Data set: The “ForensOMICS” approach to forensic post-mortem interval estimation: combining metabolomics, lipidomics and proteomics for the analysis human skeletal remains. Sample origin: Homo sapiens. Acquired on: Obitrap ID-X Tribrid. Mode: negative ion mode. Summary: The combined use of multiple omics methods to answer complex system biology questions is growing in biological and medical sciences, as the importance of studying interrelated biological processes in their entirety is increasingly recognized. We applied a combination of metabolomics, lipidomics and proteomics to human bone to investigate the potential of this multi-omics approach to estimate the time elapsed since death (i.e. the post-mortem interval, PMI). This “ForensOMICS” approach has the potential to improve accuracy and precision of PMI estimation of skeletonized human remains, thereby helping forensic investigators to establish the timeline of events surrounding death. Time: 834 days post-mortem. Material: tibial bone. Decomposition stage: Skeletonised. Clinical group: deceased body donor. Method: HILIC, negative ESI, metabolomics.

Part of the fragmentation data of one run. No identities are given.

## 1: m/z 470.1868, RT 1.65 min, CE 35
mass	rel_int
112.985	49.2
153.065	19.8
186.124	15.2
200.103	14.4
226.154	15.4
424.189	15.5
424.219	100.0

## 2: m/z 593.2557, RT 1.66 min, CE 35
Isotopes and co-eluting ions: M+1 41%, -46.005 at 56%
mass	rel_int
82.032	14.4
112.985	24.4
153.067	18.8
244.919	10.5
368.193	12.4
485.185	14.7
504.256	12.6
517.243	13.3
518.243	100.0
548.252	91.5
548.287	40.6
556.890	13.2

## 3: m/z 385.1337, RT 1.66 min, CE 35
mass	rel_int
68.995	30.1
112.985	70.9
112.989	16.1
130.086	12.6
178.811	12.3
190.790	11.5
311.172	16.7
315.050	11.0
315.898	12.1
323.182	14.3
337.371	13.1
339.166	100.0

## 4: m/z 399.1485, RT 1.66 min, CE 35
mass	rel_int
68.995	46.5
112.985	100.0
127.051	28.5
144.078	26.5
153.925	22.3
178.897	24.4
265.931	23.2
278.108	25.8
353.181	99.3
371.209	34.4

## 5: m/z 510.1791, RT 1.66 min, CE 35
mass	rel_int
100.091	22.4
104.885	24.2
112.985	100.0
183.101	20.8
223.072	30.0
428.906	25.5
464.224	75.9

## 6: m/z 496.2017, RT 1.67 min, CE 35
mass	rel_int
88.115	31.0
112.985	100.0
153.066	70.7
203.835	28.0
243.201	40.3
255.122	31.3
293.174	34.0
311.222	51.5
323.208	34.7
422.055	34.3
450.235	61.5
460.218	35.9

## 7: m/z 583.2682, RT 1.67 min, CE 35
mass	rel_int
112.985	58.5
130.050	27.1
135.025	24.3
153.066	25.6
172.108	39.5
196.141	23.8
240.135	31.7
297.156	32.9
299.208	39.1
315.060	27.8
368.974	42.6
493.241	33.8
505.242	56.0
517.240	41.3
533.778	27.9
537.283	100.0
547.251	79.8
570.651	24.6

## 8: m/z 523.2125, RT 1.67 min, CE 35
mass	rel_int
112.985	39.1
126.118	11.4
184.109	13.2
269.123	13.8
309.258	14.1
338.127	13.0
371.918	14.4
392.975	100.0
447.232	30.7
477.245	76.9
477.280	18.4
487.228	13.4
495.573	15.2
504.724	16.0

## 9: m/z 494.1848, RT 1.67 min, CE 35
mass	rel_int
91.947	19.4
171.114	20.0
221.153	20.8
236.104	35.7
311.664	20.3
312.090	20.6
346.246	19.9
418.210	35.8
448.144	35.6
448.224	100.0
448.313	24.7

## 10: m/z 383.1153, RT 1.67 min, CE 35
mass	rel_int
62.934	38.7
80.884	40.6
96.881	37.0
112.985	76.8
153.065	48.0
160.870	38.0
252.097	40.2
307.177	39.8
337.150	46.2
337.187	100.0

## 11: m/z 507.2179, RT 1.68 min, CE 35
mass	rel_int
81.886	30.9
82.093	32.7
112.985	45.7
141.106	33.2
168.988	43.5
211.879	32.7
318.979	78.5
345.415	34.9
368.200	38.4
372.868	36.6
461.215	78.0
461.250	100.0
471.234	52.6
479.261	73.8

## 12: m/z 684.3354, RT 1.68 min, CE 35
mass	rel_int
91.036	25.8
106.954	26.3
168.988	21.5
171.843	23.3
175.087	21.7
327.257	23.6
368.975	73.3
543.680	24.4
551.642	22.8
634.496	26.4
638.363	100.0

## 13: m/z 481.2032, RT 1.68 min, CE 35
mass	rel_int
118.001	11.7
212.087	11.6
323.987	13.7
401.077	13.5
435.203	18.4
435.235	100.0

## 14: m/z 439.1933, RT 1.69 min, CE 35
mass	rel_int
73.060	21.6
83.109	24.7
89.901	23.6
91.054	24.4
96.960	87.0
97.111	27.4
112.985	55.0
131.105	26.4
138.913	24.0
164.081	27.2
186.204	27.3
241.130	28.1
269.160	41.1
288.772	23.6
393.186	100.0
393.223	37.7

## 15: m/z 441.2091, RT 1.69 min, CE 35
mass	rel_int
68.995	49.5
73.898	22.6
112.985	81.4
127.051	26.1
151.088	22.0
170.093	25.3
186.124	24.3
276.717	27.7
395.203	100.0
421.486	26.8
441.210	25.8

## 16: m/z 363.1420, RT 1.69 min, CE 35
mass	rel_int
61.988	19.3
65.971	2.6
118.992	30.1
126.860	2.8
127.051	3.8
144.077	3.9
168.988	95.1
194.196	2.6
297.155	10.8
299.136	2.8
299.171	4.8
318.978	100.0
327.166	20.7

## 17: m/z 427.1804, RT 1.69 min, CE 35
mass	rel_int
106.081	27.2
112.985	87.8
240.134	29.3
301.063	27.6
345.141	24.3
353.220	36.7
359.222	26.5
381.190	34.5
381.213	100.0

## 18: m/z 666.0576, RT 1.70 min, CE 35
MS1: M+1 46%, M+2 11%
mass	rel_int
184.039	2.0
221.059	0.7
249.054	0.9
358.999	1.6
486.029	0.7
515.044	1.1
543.038	0.7
620.065	4.6
636.060	1.5
652.055	1.5
666.057	100.0

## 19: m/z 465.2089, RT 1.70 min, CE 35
mass	rel_int
68.020	56.2
118.049	58.5
184.108	100.0
250.253	58.6
269.162	70.2
309.779	57.9
310.792	59.5
338.173	69.1
339.325	61.0
381.715	64.5
390.175	60.2
419.204	81.5
437.217	59.6
437.257	58.2
459.357	63.1

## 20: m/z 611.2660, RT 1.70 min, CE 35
mass	rel_int
103.023	27.0
154.907	32.8
156.991	30.8
158.938	33.8
158.975	45.9
283.110	51.3
499.750	34.7
565.312	100.0

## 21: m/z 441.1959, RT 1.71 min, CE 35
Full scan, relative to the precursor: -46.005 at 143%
mass	rel_int
112.985	100.0
244.906	30.5
328.076	32.8
395.206	88.6
410.863	31.9

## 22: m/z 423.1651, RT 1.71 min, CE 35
mass	rel_int
83.028	50.3
174.805	58.8
217.035	53.7
294.698	55.5
327.165	65.6
333.156	100.0
375.716	71.2
377.273	93.5
388.233	58.9

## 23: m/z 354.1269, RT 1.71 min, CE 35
mass	rel_int
61.988	29.0
68.995	42.0
95.004	14.6
112.985	100.0
185.132	17.1
192.110	14.4
249.983	33.1
251.999	26.2
310.079	48.3

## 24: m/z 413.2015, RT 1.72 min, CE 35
mass	rel_int
84.008	2.3
89.052	2.5
112.985	4.3
118.992	8.7
151.172	2.4
168.989	100.0
196.984	2.4
218.985	21.9
227.969	2.0
323.170	3.0
367.160	3.4
367.197	10.6
368.975	84.7

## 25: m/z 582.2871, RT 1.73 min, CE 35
mass	rel_int
112.985	59.8
123.017	52.8
187.880	52.3
297.151	100.0
395.695	49.2
492.181	51.4
505.239	66.6
537.305	97.1
566.135	51.5

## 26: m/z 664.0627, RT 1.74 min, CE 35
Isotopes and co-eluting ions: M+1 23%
mass	rel_int
85.006	1.9
199.168	1.8
265.145	4.9
297.155	2.4
327.921	2.1
357.173	1.8
369.138	1.8
450.985	1.9
522.862	1.8
617.709	1.8
618.069	6.5
618.321	3.2
634.061	2.4
664.063	100.0

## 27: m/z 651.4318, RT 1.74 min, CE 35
mass	rel_int
95.126	4.6
98.105	4.8
121.996	4.6
238.766	5.7
265.147	10.7
276.347	5.1
297.151	8.6
311.167	7.5
333.995	5.1
389.346	5.4
392.156	5.3
412.281	6.7
416.894	5.3
605.343	27.6
606.492	5.6
651.432	100.0

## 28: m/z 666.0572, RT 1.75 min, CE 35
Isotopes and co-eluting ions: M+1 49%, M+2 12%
mass	rel_int
184.039	2.1
221.060	0.7
249.055	0.7
358.999	1.9
486.029	0.8
515.042	1.1
543.038	1.0
620.065	5.1
636.060	2.3
652.055	1.0
666.057	100.0

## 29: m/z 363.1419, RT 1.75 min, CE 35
mass	rel_int
61.988	100.0
118.992	29.5
158.978	54.8
168.988	78.9
225.007	75.3
279.180	25.9
282.994	44.8
292.304	26.7
297.156	44.6
299.025	75.4
317.138	30.0
317.162	28.8
318.979	98.5
327.167	66.3
327.202	40.1

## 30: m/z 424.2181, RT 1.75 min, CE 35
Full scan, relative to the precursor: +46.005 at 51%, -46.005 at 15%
mass	rel_int
74.006	36.3
128.094	32.8
153.066	35.4
156.055	36.9
158.093	39.7
163.948	33.0
308.790	37.6
378.214	100.0
412.238	35.5
424.219	97.2

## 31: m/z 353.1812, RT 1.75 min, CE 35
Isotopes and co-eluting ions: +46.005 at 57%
mass	rel_int
61.988	100.0
86.881	34.8
153.066	41.6
160.114	33.6
184.108	51.9
199.950	43.7
240.134	38.4
251.019	40.1
272.015	40.6
307.176	90.1
309.075	82.6
325.186	55.7
353.178	73.2

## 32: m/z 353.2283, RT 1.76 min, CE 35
mass	rel_int
60.047	27.2
61.988	40.2
96.960	32.1
106.011	29.9
153.066	66.3
168.802	26.7
288.175	28.4
306.941	34.5
307.140	30.5
307.176	100.0
309.075	77.6
325.187	60.5
349.097	29.8

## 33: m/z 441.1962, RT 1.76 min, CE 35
mass	rel_int
71.070	29.4
101.001	30.2
101.008	35.5
112.985	100.0
167.081	43.9
297.152	73.5
311.168	42.4
339.240	35.4
363.202	48.9
395.200	32.2
395.228	89.5

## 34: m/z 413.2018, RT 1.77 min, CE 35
mass	rel_int
68.970	11.7
112.893	11.8
112.985	33.4
120.017	11.7
155.082	13.1
168.988	100.0
169.097	17.7
209.913	11.6
218.985	29.3
239.181	11.4
323.171	16.7
335.170	17.3
339.240	17.6
345.172	14.0
367.197	51.9
367.234	93.0
368.951	11.3
368.975	77.3

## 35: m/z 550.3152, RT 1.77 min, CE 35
mass	rel_int
77.081	18.5
79.030	20.1
102.879	17.2
120.927	18.0
166.054	22.0
199.170	25.6
203.082	23.0
265.147	100.0
277.183	19.7
279.162	23.1
293.174	17.5
307.158	27.9
309.172	28.5
311.167	26.7
474.233	33.1
504.257	21.2

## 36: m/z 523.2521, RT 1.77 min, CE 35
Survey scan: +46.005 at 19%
mass	rel_int
96.959	9.4
112.985	30.2
138.097	9.0
219.773	10.3
265.146	23.0
279.162	13.7
297.153	21.7
311.169	40.6
344.673	9.7
383.045	10.9
392.975	96.2
417.212	31.6
477.247	31.6
477.280	21.0
523.254	100.0

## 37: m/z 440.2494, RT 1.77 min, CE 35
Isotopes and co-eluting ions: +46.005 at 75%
mass	rel_int
321.764	17.8
394.208	81.3
394.245	100.0
440.251	28.5

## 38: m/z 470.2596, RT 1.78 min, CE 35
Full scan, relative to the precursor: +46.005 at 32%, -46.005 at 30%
mass	rel_int
77.978	7.8
86.052	7.6
109.910	6.6
120.042	6.3
161.119	8.5
169.097	13.0
189.015	6.7
198.087	8.5
256.164	7.3
256.201	9.7
369.285	9.9
394.208	39.2
426.237	12.9
426.270	100.0
426.306	48.2

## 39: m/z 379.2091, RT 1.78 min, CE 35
mass	rel_int
146.960	5.2
174.955	13.5
183.011	7.8
242.942	2.5
311.167	100.0

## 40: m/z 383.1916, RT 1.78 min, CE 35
mass	rel_int
98.011	29.8
110.906	27.4
154.852	30.2
293.160	29.5
315.252	86.3
337.187	100.0
355.235	61.0
360.325	27.9

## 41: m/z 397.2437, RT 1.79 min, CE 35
mass	rel_int
96.960	60.7
139.050	35.7
146.923	34.3
185.873	24.6
185.910	26.1
200.139	28.0
242.186	55.0
268.165	30.8
307.175	25.6
334.153	25.4
341.255	29.1
351.204	71.2
353.253	34.0
397.247	100.0

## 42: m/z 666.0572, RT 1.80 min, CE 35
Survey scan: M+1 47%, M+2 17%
mass	rel_int
184.039	1.7
221.060	0.9
249.054	0.7
311.167	1.0
358.999	1.8
486.029	0.6
515.043	1.2
543.037	0.9
590.066	0.6
620.064	4.3
636.059	2.2
652.053	1.3
666.057	100.0

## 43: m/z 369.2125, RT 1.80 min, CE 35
mass	rel_int
79.022	28.7
81.985	27.9
143.118	34.5
164.926	37.0
168.114	39.4
186.124	39.4
186.939	32.8
226.117	33.7
283.962	34.1
311.167	100.0
323.135	28.7
323.170	64.4
323.206	39.7
325.149	36.5
341.254	35.1
369.213	55.8

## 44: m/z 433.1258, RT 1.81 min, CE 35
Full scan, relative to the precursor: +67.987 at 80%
mass	rel_int
227.047	7.1
264.169	3.0
284.973	5.8
297.151	100.0
298.683	3.5
320.097	3.1
327.167	5.3
327.202	6.7
365.138	15.4
387.204	8.1
433.127	6.1

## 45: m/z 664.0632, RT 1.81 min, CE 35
mass	rel_int
142.163	4.4
264.736	3.8
265.146	10.7
277.183	5.2
311.167	9.2
359.371	4.7
390.016	4.6
446.823	4.8
469.309	4.9
664.063	100.0

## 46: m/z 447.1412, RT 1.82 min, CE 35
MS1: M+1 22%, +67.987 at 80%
mass	rel_int
146.960	3.0
174.955	17.4
183.011	2.2
214.155	2.1
225.007	4.7
242.942	5.9
297.191	2.1
311.167	100.0
311.189	2.1
341.182	5.5
379.154	11.2

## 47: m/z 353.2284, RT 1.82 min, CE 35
mass	rel_int
66.893	17.4
86.061	17.7
96.959	100.0
100.932	18.3
175.062	17.5
240.134	22.5
254.031	19.0
271.016	21.1
307.174	25.4

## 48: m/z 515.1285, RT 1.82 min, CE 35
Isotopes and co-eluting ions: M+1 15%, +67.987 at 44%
mass	rel_int
100.933	4.4
112.985	2.8
115.920	2.8
146.960	3.6
174.955	20.1
242.942	8.5
310.930	3.3
311.167	100.0
379.154	16.3
469.279	3.5
469.317	2.1

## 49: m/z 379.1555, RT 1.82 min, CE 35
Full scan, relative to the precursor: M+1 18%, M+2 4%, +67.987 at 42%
mass	rel_int
86.027	2.6
103.069	2.1
127.983	2.5
183.012	4.9
184.015	2.8
259.005	2.1
311.167	8.6
312.170	100.0

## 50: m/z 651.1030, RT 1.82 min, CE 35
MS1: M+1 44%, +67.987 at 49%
mass	rel_int
80.977	4.1
112.985	8.6
174.955	23.7
242.942	12.2
269.957	3.9
297.152	7.3
309.173	5.5
311.167	100.0
325.183	11.9
378.917	7.5
379.154	26.6
605.350	5.0

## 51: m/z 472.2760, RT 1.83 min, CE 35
mass	rel_int
81.898	6.0
112.985	7.3
115.920	7.6
136.955	5.9
139.050	7.2
143.118	11.9
242.187	12.0
256.202	20.6
362.921	6.6
369.286	10.9
394.208	16.9
426.239	13.4
426.271	62.4
426.307	100.0

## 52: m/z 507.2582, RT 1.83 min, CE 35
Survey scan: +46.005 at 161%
mass	rel_int
87.930	15.3
98.072	14.2
162.041	14.2
177.956	17.6
262.210	17.6
265.147	33.0
284.973	29.1
297.151	25.3
311.167	37.6
388.150	16.8
401.217	26.9
422.861	16.4
461.259	24.9
507.259	100.0

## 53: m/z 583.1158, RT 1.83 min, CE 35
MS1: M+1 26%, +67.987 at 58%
mass	rel_int
100.933	2.5
112.985	6.8
174.955	27.8
242.942	10.5
297.151	7.2
310.930	7.0
311.167	100.0
311.188	3.0
312.169	4.0
315.061	5.3
325.182	3.7
379.154	32.6
405.111	2.5
405.186	2.7
420.454	2.7
444.473	2.3
537.271	5.9
537.341	3.7

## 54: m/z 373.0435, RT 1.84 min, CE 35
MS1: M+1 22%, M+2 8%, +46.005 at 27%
mass	rel_int
101.072	8.3
127.050	12.7
129.103	12.4
139.050	8.3
169.098	12.7
208.975	16.2
225.007	35.5
297.155	22.5
297.192	12.9
299.207	10.6
309.156	9.9
309.191	10.7
327.166	25.1
327.202	80.7
327.239	55.5
357.013	100.0
358.991	13.0
373.043	24.8

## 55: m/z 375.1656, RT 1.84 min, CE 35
mass	rel_int
102.956	70.8
112.985	16.1
129.949	15.7
137.060	13.4
138.825	13.7
166.103	13.1
199.169	100.0
202.229	14.2
259.780	13.0
282.994	47.9
297.155	24.7
299.207	38.4
307.140	19.2
307.157	89.2
329.046	24.6
357.012	36.0
359.012	24.5
361.087	14.0

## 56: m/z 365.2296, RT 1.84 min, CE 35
mass	rel_int
183.011	11.4
184.019	2.1
297.151	100.0
297.242	4.0
301.023	2.5

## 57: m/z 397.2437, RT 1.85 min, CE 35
mass	rel_int
96.960	85.0
114.950	39.0
118.967	42.2
141.175	34.3
143.118	59.6
155.945	38.7
169.098	62.6
177.851	39.9
183.063	33.3
228.989	37.0
242.186	56.6
351.202	100.0
369.214	40.4
397.249	55.6

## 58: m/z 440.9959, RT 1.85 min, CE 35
mass	rel_int
68.995	65.6
81.879	14.7
96.960	29.4
97.982	17.0
112.985	100.0
141.103	17.5
174.955	19.3
235.737	15.7
290.822	16.8
297.152	16.3
309.228	16.5
311.167	64.8
363.202	52.5
384.381	16.2
395.241	30.2
395.265	67.9
397.272	30.6
433.888	16.6

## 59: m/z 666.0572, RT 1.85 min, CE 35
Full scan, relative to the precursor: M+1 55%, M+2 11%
mass	rel_int
155.109	25.0
183.976	24.4
227.276	25.6
250.908	28.5
260.110	24.7
311.167	100.0
323.228	26.1
325.182	70.5
477.020	25.5
578.061	27.7
591.455	30.7
621.419	27.3
650.006	24.6

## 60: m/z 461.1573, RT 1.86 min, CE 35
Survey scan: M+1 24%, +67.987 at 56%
mass	rel_int
112.985	2.5
325.183	100.0
325.206	2.4
355.197	2.8
393.170	13.5
397.244	3.9

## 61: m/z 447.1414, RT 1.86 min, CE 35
mass	rel_int
146.960	3.1
174.955	25.3
183.011	3.0
208.975	4.1
225.006	16.4
242.942	9.0
311.146	2.4
311.167	100.0
311.188	2.3
341.181	3.5
379.154	10.9
401.216	2.8

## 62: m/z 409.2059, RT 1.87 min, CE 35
mass	rel_int
102.016	10.4
103.024	10.8
143.082	17.9
215.810	13.6
245.224	12.3
296.206	11.2
311.167	14.5
325.183	100.0

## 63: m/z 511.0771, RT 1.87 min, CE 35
mass	rel_int
100.933	20.9
102.956	24.8
112.985	33.8
223.027	22.3
225.007	100.0
238.930	25.3
274.039	17.7
307.155	15.5
311.167	20.3
315.061	19.1
325.183	39.1
333.072	90.0
344.941	18.4
357.012	26.9
373.043	26.7
435.237	33.3
465.169	65.7
465.248	18.1

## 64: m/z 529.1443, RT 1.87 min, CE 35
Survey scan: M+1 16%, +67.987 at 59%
mass	rel_int
74.015	2.3
90.124	2.3
100.933	4.9
112.120	2.2
115.920	3.7
158.975	5.9
308.384	2.2
311.169	3.1
320.039	2.5
325.183	100.0
327.953	2.4
377.124	2.8
393.170	21.2
423.260	4.0
469.488	3.0
483.329	2.9

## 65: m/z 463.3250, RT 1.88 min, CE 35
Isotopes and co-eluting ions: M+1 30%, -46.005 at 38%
mass	rel_int
68.901	17.8
127.908	19.3
152.045	19.1
174.955	58.7
198.174	20.5
308.062	20.8
311.168	91.6
327.177	45.3
337.757	18.5
350.075	20.0
357.263	100.0
375.273	46.4
417.318	68.4

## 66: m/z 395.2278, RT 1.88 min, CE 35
mass	rel_int
73.081	10.5
135.066	14.4
141.103	19.7
174.955	26.4
217.118	11.8
277.179	20.2
311.168	100.0
327.180	53.8
349.224	16.9

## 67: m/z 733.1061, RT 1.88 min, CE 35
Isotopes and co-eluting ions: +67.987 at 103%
mass	rel_int
85.009	4.6
102.973	5.6
110.954	7.0
112.940	6.2
114.142	6.0
120.837	6.2
127.032	6.4
135.901	8.1
150.907	6.9
265.145	9.2
325.183	100.0
342.853	9.0
355.709	10.1
393.170	32.4
529.143	19.6
583.469	10.6

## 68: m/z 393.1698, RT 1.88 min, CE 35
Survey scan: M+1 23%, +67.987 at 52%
mass	rel_int
183.011	7.2
325.183	100.0

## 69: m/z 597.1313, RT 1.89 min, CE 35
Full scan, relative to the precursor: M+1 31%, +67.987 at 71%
mass	rel_int
77.916	3.1
84.939	2.9
107.985	3.1
112.985	4.6
114.023	3.0
158.975	3.4
182.903	2.7
231.874	3.4
265.145	4.9
308.879	3.2
311.167	8.0
325.183	100.0
353.862	3.5
393.170	37.3
503.255	3.0
503.309	3.2
551.348	4.2

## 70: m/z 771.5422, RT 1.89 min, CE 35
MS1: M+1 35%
mass	rel_int
166.102	3.8
205.991	4.1
242.018	3.8
276.824	4.4
311.168	3.9
325.183	100.0
404.895	4.0
434.024	4.3
510.974	4.8
544.451	4.6

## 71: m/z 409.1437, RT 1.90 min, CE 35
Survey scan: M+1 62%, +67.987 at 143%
mass	rel_int
96.960	11.0
267.142	8.4
284.285	8.6
311.169	8.8
325.183	100.0
371.146	8.2

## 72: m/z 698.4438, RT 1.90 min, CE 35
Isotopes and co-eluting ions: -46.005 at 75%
mass	rel_int
170.054	9.9
202.199	9.3
325.184	24.3
501.803	10.0
608.417	100.0

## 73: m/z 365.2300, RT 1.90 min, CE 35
mass	rel_int
90.875	16.1
103.984	15.2
165.850	14.4
221.776	15.7
297.152	100.0
297.242	43.9
325.087	17.2

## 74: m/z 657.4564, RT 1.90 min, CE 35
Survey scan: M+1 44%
mass	rel_int
112.985	6.6
183.011	2.6
248.959	3.6
307.350	2.0
316.946	2.7
325.160	2.2
325.183	100.0
